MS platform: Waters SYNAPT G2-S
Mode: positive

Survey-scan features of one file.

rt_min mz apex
13.02 290.088 3.8e2
13.02 630.618 3.1e2
13.02 815.600 3.0e2
13.02 413.288 2.9e2
13.02 744.948 2.8e2
13.02 388.394 2.6e2
13.02 549.491 2.5e2
13.02 381.250 2.3e2
13.02 443.337 2.2e2
13.02 228.233 4.6e2
13.02 664.455 4.0e2
13.02 493.389 3.9e2
13.02 796.667 2.8e2
13.02 124.087 2.8e2
13.02 183.193 2.7e2
13.02 195.124 2.3e2
13.02 661.461 2.2e2
13.03 732.543 3.8e2
13.03 591.499 3.7e2
13.03 887.725 3.6e2
13.03 590.421 3.0e2
13.03 474.408 2.7e2
13.03 429.318 2.5e2
13.03 363.311 4.1e2
13.03 644.395 3.6e2
13.03 326.378 3.5e2
13.03 817.585 3.3e2
13.03 465.353 2.3e2
13.04 329.251 4.4e2
13.04 775.580 3.5e2
13.04 958.690 3.4e2
13.04 111.094 3.1e2
13.04 772.613 2.4e2
13.04 441.321 4.6e2
13.04 689.527 3.4e2
13.04 813.624 2.9e2
13.04 523.474 2.8e2
13.04 383.313 2.7e2
13.04 804.601 2.6e2
13.04 408.369 2.5e2
13.04 841.580 2.4e2
13.04 953.739 2.3e2
13.04 579.534 4.7e2
13.04 722.505 4.4e2
13.04 942.718 4.1e2
13.04 616.502 3.4e2
13.04 645.495 3.0e2
13.04 171.150 2.7e2
13.04 343.232 2.2e2
13.04 405.357 2.1e2
13.05 393.301 3.3e2
13.05 640.587 2.7e2
13.05 859.702 2.7e2
13.06 787.588 2.9e2
13.06 923.687 2.6e2
13.06 926.726 2.3e2
13.07 604.609 4.3e2
13.07 329.247 2.3e2
13.07 404.324 3.1e2
13.07 801.571 2.4e2
13.07 549.486 2.1e2
13.07 427.304 5.0e2
13.07 1159.822 3.4e2
13.07 325.214 2.7e2
13.07 744.947 2.6e2
13.08 601.471 4.9e2
13.08 468.392 4.0e2
13.08 441.328 3.9e2
13.08 884.696 3.8e2
13.08 313.274 3.7e2
13.08 551.334 3.6e2
13.08 945.788 3.5e2
13.08 926.694 3.4e2
13.08 579.322 3.2e2
13.08 280.264 2.6e2
13.08 391.283 2.6e2
13.08 815.604 2.6e2
13.08 341.267 3.8e2
13.08 557.443 3.8e2
13.08 955.752 3.6e2
13.08 859.585 3.4e2
13.08 491.373 3.4e2
13.08 818.576 2.3e2
13.08 785.577 2.3e2
13.08 827.591 2.2e2
13.08 829.581 2.2e2
13.09 384.335 4.6e2
13.09 923.698 2.9e2
13.09 399.327 2.6e2
13.09 554.466 2.4e2
13.09 297.240 3.6e2
13.09 843.596 3.5e2
13.09 882.674 2.6e2
13.09 800.557 2.4e2
13.09 612.350 4.7e2
13.09 668.616 3.0e2
13.09 519.405 2.5e2
13.09 513.366 2.4e2
13.09 820.594 2.2e2
13.10 925.688 4.9e2
13.10 973.695 4.8e2
13.10 785.592 4.3e2
13.10 605.477 3.6e2
13.10 614.481 3.5e2
13.10 955.762 3.5e2
13.10 290.088 3.3e2
13.10 284.295 3.1e2
13.10 761.578 3.0e2
13.10 957.689 2.4e2
13.10 89.060 2.4e2
13.10 857.621 2.3e2
13.10 493.386 4.3e2
13.10 523.601 4.2e2
13.10 881.682 3.9e2
13.10 633.636 3.9e2
13.10 688.423 3.7e2
13.10 383.310 3.6e2
13.10 403.362 2.8e2
13.10 968.731 2.7e2
13.10 505.390 2.4e2
13.10 855.598 4.4e2
13.10 688.515 4.2e2
13.10 759.572 3.5e2
13.10 526.431 3.4e2
13.10 939.685 3.2e2
13.10 813.591 3.1e2
13.10 304.301 2.9e2
13.10 329.319 2.9e2
13.10 634.454 2.5e2
13.10 935.735 2.5e2
13.10 1132.795 2.4e2
13.11 341.092 4.5e2
13.11 885.719 4.1e2
13.11 645.495 3.6e2
13.11 943.697 3.2e2
13.11 327.236 2.6e2
13.11 449.376 2.4e2
13.11 957.714 2.3e2
13.11 944.724 2.2e2
13.11 993.737 2.2e2
13.11 441.317 3.7e2
13.11 853.648 3.2e2
13.11 787.575 2.5e2
13.11 931.753 2.7e2
13.11 961.747 2.4e2
13.11 923.680 2.4e2
13.11 507.367 2.2e2
13.12 491.374 3.3e2
13.12 945.721 3.2e2
13.12 952.731 3.1e2
13.12 341.306 2.9e2
13.12 573.489 2.9e2
13.12 945.788 2.9e2
13.12 785.575 2.7e2
13.12 787.601 2.7e2
13.12 951.730 2.6e2
13.12 796.672 2.5e2
13.12 367.335 3.3e2
13.12 967.713 2.9e2
13.13 787.584 4.0e2
13.13 617.513 3.9e2
13.13 557.450 3.5e2
13.13 171.149 3.2e2
13.13 805.603 2.8e2
13.13 954.722 2.6e2
13.13 657.500 2.4e2
13.16 951.701 3.5e2
13.16 399.325 2.7e2
13.16 973.674 2.5e2
13.16 767.655 2.4e2
13.16 776.572 2.3e2
13.16 658.504 2.2e2
13.16 883.693 4.8e2
13.16 284.296 3.3e2
13.16 925.719 3.1e2
13.16 814.596 2.9e2
13.16 821.660 2.8e2
13.16 955.723 2.8e2
13.16 403.360 2.7e2
13.16 803.586 2.4e2
13.16 937.745 4.6e2
13.16 930.733 4.5e2
13.16 474.402 3.9e2
13.16 329.317 3.1e2
13.16 325.214 2.6e2
13.16 801.581 2.4e2
13.16 946.792 2.3e2
13.16 882.689 2.2e2
13.17 721.503 3.9e2
13.17 947.797 3.2e2
13.17 965.704 2.2e2
13.17 633.639 3.2e2
13.17 958.707 2.7e2
13.17 601.471 2.6e2
13.17 192.159 2.2e2
13.18 540.452 3.7e2
13.18 899.689 2.9e2
13.18 785.628 2.4e2
13.18 421.339 2.2e2
13.18 469.329 2.1e2
13.18 469.392 4.7e2
13.18 942.710 4.2e2
13.18 955.684 4.1e2
13.18 617.517 3.6e2
13.18 496.425 3.5e2
13.18 955.748 3.4e2
13.18 732.549 2.8e2
13.18 804.606 2.6e2
13.18 967.728 2.5e2
13.18 603.318 2.3e2
13.18 496.419 4.4e2
13.18 780.669 4.2e2
13.18 603.536 3.9e2
13.18 658.509 3.0e2
13.18 957.702 2.4e2
13.18 961.780 2.3e2
13.18 773.591 2.2e2
13.18 457.348 2.1e2
13.19 664.454 4.8e2
13.19 429.320 4.6e2
13.19 361.366 4.2e2
13.19 672.518 4.0e2
13.19 821.664 3.1e2
13.19 383.309 3.0e2
13.19 151.098 2.8e2
13.19 991.712 2.3e2
13.19 629.473 2.2e2
13.19 987.663 2.1e2
13.19 945.785 4.7e2
13.19 925.682 4.2e2
13.19 767.658 3.8e2
13.19 279.231 3.6e2
13.19 495.389 2.7e2
13.19 831.599 2.4e2
13.19 918.753 2.2e2
13.19 926.704 4.4e2
13.19 385.291 4.2e2
13.19 688.522 3.7e2
13.19 716.555 3.4e2
13.19 285.292 3.4e2
13.19 959.719 3.3e2
13.19 443.335 3.2e2
13.19 619.624 3.0e2
13.19 510.435 2.9e2
13.19 957.745 2.8e2
13.19 815.563 2.5e2
13.19 897.653 2.3e2
13.19 574.489 2.2e2
13.20 928.698 5.0e2
13.20 526.431 3.3e2
13.20 513.419 3.0e2
13.20 341.095 3.0e2
13.20 455.340 2.7e2
13.20 616.506 2.5e2
13.20 745.448 2.2e2
13.20 329.252 4.4e2
13.20 771.611 4.2e2
13.20 482.406 3.4e2
13.20 944.708 2.8e2
13.20 952.723 2.8e2
13.20 497.396 2.6e2
13.20 859.594 2.5e2
13.20 923.698 2.4e2
13.21 941.700 4.9e2
13.21 151.097 4.7e2
13.21 491.372 3.0e2
13.21 881.679 2.7e2
13.21 957.683 2.7e2
13.21 929.712 4.2e2
13.21 195.124 4.2e2
13.21 935.726 2.9e2
13.21 971.678 2.3e2
13.21 429.315 4.9e2
13.21 601.472 3.0e2
13.21 938.745 2.5e2
13.21 617.508 2.5e2
13.21 698.592 2.5e2
13.21 140.002 2.3e2
13.21 953.739 2.3e2
13.21 421.347 2.3e2
13.22 633.637 4.0e2
13.22 730.574 3.9e2
13.22 957.764 2.6e2
13.22 743.578 2.3e2
13.22 853.643 2.2e2
13.22 884.705 4.2e2
13.22 795.686 3.7e2
13.22 957.693 3.2e2
13.22 133.086 3.1e2
13.22 781.675 2.9e2
13.22 672.527 3.9e2
13.22 973.695 3.5e2
13.22 843.596 2.9e2
13.22 367.336 2.8e2
13.22 549.487 2.7e2
13.22 901.707 2.3e2
13.22 425.324 2.2e2
13.23 393.309 4.4e2
13.23 540.451 4.2e2
13.23 989.673 3.2e2
13.23 689.529 2.6e2
13.23 557.443 2.4e2
13.23 177.113 2.4e2
13.23 722.505 2.1e2
13.24 925.677 3.4e2
13.24 507.366 3.0e2
13.24 796.668 2.7e2
13.24 910.725 4.6e2
13.24 833.564 3.7e2
13.24 969.740 3.6e2
13.24 290.088 3.1e2
13.24 821.661 2.8e2
13.24 949.705 2.8e2
13.24 811.602 2.8e2
13.24 936.729 2.5e2
13.24 904.758 2.2e2
13.24 801.577 3.6e2
13.24 744.947 3.4e2
13.24 603.532 2.9e2
13.24 923.665 2.6e2
13.24 523.474 2.5e2
13.25 911.743 5.0e2
13.25 402.355 4.4e2
13.25 605.479 3.8e2
13.25 551.504 3.4e2
13.25 955.763 2.8e2
13.25 1159.819 2.7e2
13.25 929.696 2.6e2
13.25 784.575 2.4e2
13.25 774.593 2.4e2
13.25 985.721 2.2e2
13.25 935.733 4.1e2
13.25 632.627 3.7e2
13.25 688.514 2.9e2
13.25 827.602 2.5e2
13.25 817.586 2.5e2
13.25 647.345 2.3e2
13.26 792.671 4.5e2
13.26 813.602 3.7e2
13.26 761.571 3.6e2
13.26 381.252 3.0e2
13.26 914.743 2.6e2
13.26 825.618 2.4e2
13.26 642.512 2.2e2
13.26 482.404 2.1e2
13.26 441.324 4.8e2
13.26 957.741 4.5e2
13.26 943.722 4.4e2
13.26 405.362 3.8e2
13.26 609.572 2.7e2
13.26 882.691 2.4e2
13.26 732.548 3.8e2
13.26 617.515 2.5e2
13.26 913.704 2.5e2
13.26 818.585 2.2e2
13.27 327.236 3.6e2
13.27 326.378 3.3e2
13.27 421.351 2.7e2
13.27 631.471 2.6e2
13.27 881.691 2.5e2
13.27 941.711 4.3e2
13.27 955.682 3.6e2
13.27 721.507 3.2e2
13.27 925.722 2.9e2
13.27 773.587 2.7e2
13.27 789.587 2.7e2
13.27 903.730 2.4e2
13.27 455.341 2.3e2
13.27 942.716 5.0e2
13.27 929.749 4.7e2
13.27 929.717 4.3e2
13.27 855.583 4.0e2
13.27 171.150 3.1e2
13.27 549.490 2.9e2
13.27 973.689 2.8e2
13.27 901.684 2.5e2
13.27 971.748 2.4e2
13.27 899.685 2.4e2
13.27 465.352 2.2e2
13.27 819.643 2.2e2
13.28 796.667 4.8e2
13.28 799.570 4.7e2
13.28 540.445 3.9e2
13.28 952.737 3.3e2
13.28 393.306 3.5e2
13.28 343.296 3.0e2
13.28 967.717 2.9e2
13.28 383.310 2.8e2
13.28 702.537 2.6e2
13.28 688.521 2.5e2
13.28 919.694 2.3e2
13.28 885.593 2.2e2
13.29 761.592 4.6e2
13.29 319.284 4.3e2
13.29 399.250 3.3e2
13.29 887.734 3.0e2
13.29 897.659 2.9e2
13.29 829.608 2.7e2
13.29 183.194 2.5e2
13.29 199.181 2.2e2
